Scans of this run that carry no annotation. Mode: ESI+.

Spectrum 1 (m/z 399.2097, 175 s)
399.209,999
397.205,146
396.700,143
211.097,72
393.204,34
167.066,32
133.086,30
212.096,29
97.064,25
381.212,24
397.706,23
225.122,23
305.157,22
381.077,21
388.731,17
111.043,17
209.092,17
165.089,16
314.372,16
396.759,16
349.236,15
145.063,15
262.104,14
396.196,14
151.073,14
374.693,14
89.061,14
349.185,14

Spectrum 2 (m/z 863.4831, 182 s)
863.485,999
859.523,26
219.102,18
319.202,17
181.047,15
488.227,14
635.257,14
177.107,13
352.207,13
538.284,13
528.702,12
167.075,12
428.209,12
325.088,11
370.117,11
487.222,11
383.171,11
391.089,11
439.133,11
179.071,10
461.211,10
145.097,10
289.053,10
481.251,10
531.662,10
847.433,10
470.182,10
721.254,10

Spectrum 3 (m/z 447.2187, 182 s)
447.219,999
385.216,96
89.057,75
445.108,71
439.241,66
445.242,59
444.230,58
445.198,58
173.126,48
249.156,44
209.117,42
193.121,40
388.193,40
411.194,37
201.127,36
261.137,35
401.243,35
268.090,34
413.225,34
427.212,34
325.083,32
386.229,32
160.024,31
167.067,31
149.096,29
233.073,29
328.121,29
332.182,29

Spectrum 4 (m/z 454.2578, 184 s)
89.060,999
133.085,756
177.112,241
449.232,224
393.204,215
437.233,168
305.158,151
361.182,136
405.213,123
87.045,120
188.102,115
443.271,114
452.238,112
144.078,108
269.146,105
189.109,100
451.237,86
101.058,80
194.104,79
349.185,78
406.213,77
221.139,73
217.103,65
331.122,65
232.128,64
178.117,64
166.088,61
225.114,54

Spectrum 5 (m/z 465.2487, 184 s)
465.250,999
462.241,210
462.742,186
89.059,88
454.254,69
133.084,60
463.243,49
454.759,36
449.235,24
177.111,21
437.234,21
313.177,20
233.066,19
349.184,16
90.060,16
361.181,15
440.238,14
225.123,13
463.747,13
463.326,12
393.206,11
145.017,11
239.144,11
269.160,11
238.131,11
189.046,10
232.129,10
365.144,10

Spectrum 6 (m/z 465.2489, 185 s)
465.248,999
462.241,175
462.742,165
133.085,68
463.236,59
454.257,48
89.061,29
437.231,26
225.158,25
131.082,25
432.259,25
461.257,24
449.230,24
134.089,22
454.762,22
221.142,22
152.059,21
177.114,21
151.039,20
180.072,19
267.156,18
387.252,18
144.081,18
353.100,18
194.098,17
303.114,17
455.263,17
409.213,16

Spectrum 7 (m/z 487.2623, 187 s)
487.262,999
484.253,234
484.752,150
476.269,82
133.087,70
89.060,59
485.253,54
476.778,37
481.264,24
145.087,22
177.114,21
477.270,20
194.099,17
485.750,17
393.207,17
291.160,16
275.149,15
261.131,15
454.256,14
313.672,13
269.148,13
449.239,13
317.167,12
134.090,12
437.241,12
405.206,10
216.122,10
187.094,10

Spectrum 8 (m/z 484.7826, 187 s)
476.271,999
133.086,918
89.058,846
476.773,664
483.254,438
275.147,353
247.134,351
393.208,341
477.274,327
177.111,301
145.086,281
465.284,248
481.262,212
269.147,190
291.160,186
335.184,186
405.212,178
349.179,176
87.043,163
465.775,163
379.214,149
221.140,145
280.170,141
449.233,141
242.140,139
188.102,135
361.185,135
277.096,133

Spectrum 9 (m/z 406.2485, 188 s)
89.060,999
133.085,765
177.113,715
155.099,462
102.068,358
124.084,342
221.137,339
199.120,253
387.142,240
181.051,204
389.233,197
80.054,179
213.107,179
167.069,170
389.191,163
168.106,160
178.121,160
309.169,157
134.090,148
146.104,148
191.070,148
388.152,142
87.041,136
235.136,136
328.164,133
265.087,126
404.147,123
309.195,117

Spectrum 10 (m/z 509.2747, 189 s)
509.274,999
181.048,915
506.268,332
506.768,158
498.281,131
182.052,125
343.103,116
507.267,87
133.085,86
199.060,73
325.089,68
498.783,58
89.060,40
499.286,33
507.767,33
177.111,30
437.234,28
393.201,27
291.162,26
493.262,26
188.105,23
247.142,20
484.251,20
87.042,19
476.272,19

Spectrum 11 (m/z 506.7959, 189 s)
181.048,999
498.282,202
133.084,193
89.059,151
343.099,147
498.780,140
325.092,112
199.059,111
505.220,88
177.111,74
182.053,73
349.186,63
291.161,57
449.234,52
437.240,49
499.284,43
393.212,42
189.043,42
493.257,40
484.256,38
499.786,38
481.258,36
344.115,36
231.123,35
217.102,35
269.143,32
258.152,31
487.798,29

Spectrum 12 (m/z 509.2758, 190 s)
509.275,999
181.049,302
506.266,220
506.767,187
498.281,112
507.262,100
349.180,58
182.054,49
199.059,49
343.103,49
133.083,35
437.239,33
267.120,31
499.289,27
281.174,26
493.263,22
481.263,22
221.148,21
344.125,21
89.058,21
393.210,20
135.090,19
177.110,19
267.157,18
283.079,18
371.156,18
430.219,17
266.142,16
